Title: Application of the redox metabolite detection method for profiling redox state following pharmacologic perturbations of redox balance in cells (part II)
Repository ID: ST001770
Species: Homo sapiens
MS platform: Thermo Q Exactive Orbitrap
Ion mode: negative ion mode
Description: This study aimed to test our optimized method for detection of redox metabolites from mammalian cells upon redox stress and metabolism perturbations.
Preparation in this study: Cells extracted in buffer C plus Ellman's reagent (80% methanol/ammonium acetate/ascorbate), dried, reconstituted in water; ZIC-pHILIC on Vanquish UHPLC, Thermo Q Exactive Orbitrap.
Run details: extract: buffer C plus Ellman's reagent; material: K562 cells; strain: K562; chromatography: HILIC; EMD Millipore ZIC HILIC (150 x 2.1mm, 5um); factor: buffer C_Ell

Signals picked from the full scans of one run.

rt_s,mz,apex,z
535,90.971,1.2e5,-
535,74.991,1.0e5,-
535,118.005,9.8e4,-
535,317.025,9.7e4,-
535,291.073,8.6e4,-
535,395.100,8.4e4,-
535,411.013,7.6e4,-
535,417.189,6.9e4,-
535,399.132,6.5e4,-
535,326.189,6.5e4,-
535,369.029,6.0e4,-
538,140.984,7.1e5,-
538,280.977,4.5e5,-
538,114.056,3.0e5,-
538,494.047,2.1e5,1
538,151.985,1.9e5,-
538,283.265,1.8e5,-
538,194.046,1.7e5,-
538,115.040,1.6e5,-
538,243.028,1.6e5,-
538,129.056,1.4e5,-
538,235.171,1.4e5,-
538,430.009,1.4e5,1
538,170.997,1.3e5,-
538,331.018,1.3e5,-
538,275.054,1.2e5,-
538,436.057,1.1e5,1
538,185.082,1.1e5,-
538,247.059,1.0e5,-
538,304.955,9.5e4,-
538,448.020,9.5e4,1
538,157.087,9.3e4,-
538,321.095,9.2e4,-
538,516.029,8.9e4,-
538,329.013,8.4e4,-
538,247.004,7.8e4,-
538,402.062,7.6e4,-
538,293.052,7.4e4,-
538,239.077,7.4e4,-
538,134.046,7.2e4,-
538,282.972,7.0e4,-
538,544.087,6.9e4,-
538,223.029,6.9e4,-
538,263.041,6.0e4,-
539,246.020,8.2e4,-
540,309.916,8.1e5,1
540,359.120,7.6e5,1
540,83.014,7.1e5,-
540,131.035,6.9e5,-
540,95.014,6.7e5,-
540,397.080,6.1e5,1
540,383.986,5.0e5,-
540,394.081,4.3e5,-
540,149.046,4.1e5,-
540,130.015,3.4e5,-
540,265.057,3.3e5,-
540,139.979,3.0e5,-
540,199.171,2.7e5,-
540,125.024,2.7e5,-
540,270.011,2.3e5,-
540,153.017,2.1e5,-
540,547.169,1.9e5,1
540,287.010,1.9e5,-
540,277.033,1.4e5,-
540,140.982,1.4e5,-
540,229.083,1.4e5,-
540,559.134,1.2e5,-
540,97.030,1.1e5,-
540,332.012,1.0e5,-
540,226.985,1.0e5,-
540,303.466,1.0e5,-
540,522.104,9.8e4,-
540,269.088,9.7e4,-
540,118.015,9.6e4,-
540,95.980,9.1e4,-
540,297.153,8.9e4,-
540,239.060,8.6e4,-
540,123.999,8.0e4,-
540,515.107,7.5e4,-
540,226.002,6.8e4,-
540,385.117,6.6e4,-
540,193.036,6.2e4,-
541,353.054,1.0e6,1
541,527.044,6.9e4,-
541,250.046,6.3e4,-
542,229.977,4.5e5,-
542,793.177,2.8e5,-
542,421.227,2.5e5,-
542,353.073,2.5e5,1
542,803.099,2.3e5,-
542,321.047,2.0e5,1
542,396.084,2.0e5,-
542,435.079,2.0e5,1
542,685.138,1.8e5,1
542,88.012,1.6e5,-
542,102.028,1.6e5,-
542,210.034,1.5e5,-
542,78.959,1.5e5,-
542,245.030,1.4e5,-
542,607.939,1.3e5,1
542,93.035,1.3e5,-
542,347.026,1.2e5,-
542,254.078,1.2e5,-
542,141.017,1.1e5,-
542,391.066,1.1e5,-
542,329.997,1.1e5,-
542,678.140,1.0e5,1
542,229.959,9.4e4,-
542,162.041,8.9e4,-
542,391.033,8.4e4,-
542,177.092,8.4e4,-
542,336.095,8.2e4,-
542,98.025,7.7e4,-
542,426.938,7.7e4,-
542,407.168,7.6e4,-
542,563.950,7.6e4,-
542,250.145,7.4e4,-
542,419.068,6.7e4,-
542,273.086,6.4e4,-
542,403.094,6.2e4,-
542,623.727,6.1e4,-
543,380.073,2.4e5,1
543,663.152,2.1e5,1
543,313.062,1.8e5,-
543,513.109,1.6e5,1
543,699.085,6.2e4,-
543,422.004,5.9e4,-
544,288.076,9.3e5,1
544,401.058,4.9e5,-
544,842.172,4.6e5,1
544,378.073,4.4e5,-
544,227.104,4.0e5,1
544,231.099,3.2e5,-
544,381.032,3.2e5,1
544,395.969,2.3e5,-
544,287.017,2.3e5,-
544,241.012,2.0e5,-
544,76.970,1.9e5,-
544,523.099,1.9e5,1
544,342.060,1.7e5,-
544,169.014,1.7e5,-
544,396.961,1.6e5,-
544,335.063,1.5e5,-
544,185.987,1.4e5,-
544,413.040,1.3e5,-
544,448.026,1.2e5,-
544,576.032,1.2e5,-
544,203.020,1.2e5,-
544,360.071,1.1e5,-
544,307.016,1.1e5,-
544,82.770,9.4e4,-
544,307.052,8.8e4,-
544,88.988,8.8e4,-
544,254.016,8.1e4,-
544,487.098,7.2e4,-
544,503.055,7.1e4,-
544,330.041,6.1e4,-
544,379.088,6.0e4,-
545,499.061,6.5e5,1
545,497.045,2.2e5,1
545,662.606,1.4e5,-
545,282.029,1.3e5,-
545,493.125,1.3e5,-
545,353.993,8.9e4,-
545,684.089,8.6e4,-
545,517.072,8.1e4,-
545,475.085,8.0e4,-
546,319.079,1.0e6,1
546,337.089,8.9e5,1
546,363.075,6.0e5,1
546,313.113,4.9e5,-
546,122.033,3.5e5,-
546,275.089,3.1e5,-
546,73.570,3.1e5,-
546,615.078,2.8e5,-
546,994.187,2.7e5,-
546,276.064,2.7e5,-
546,771.127,2.6e5,-
546,87.045,2.4e5,-
546,698.083,2.4e5,-
546,336.105,1.9e5,-
546,304.071,1.8e5,-
546,235.122,1.6e5,-
546,854.137,1.5e5,-
546,239.065,1.4e5,-
546,314.112,1.4e5,-
546,362.078,1.3e5,-
546,341.073,1.2e5,-
546,331.046,1.2e5,-
546,300.120,1.1e5,-
546,257.078,1.1e5,-
546,227.065,1.0e5,-
546,297.883,1.0e5,-
546,264.999,9.7e4,-
546,356.150,9.6e4,-
546,357.047,9.5e4,-
546,562.037,9.5e4,-
546,558.066,8.1e4,-
546,371.066,7.9e4,-
546,316.017,7.5e4,-
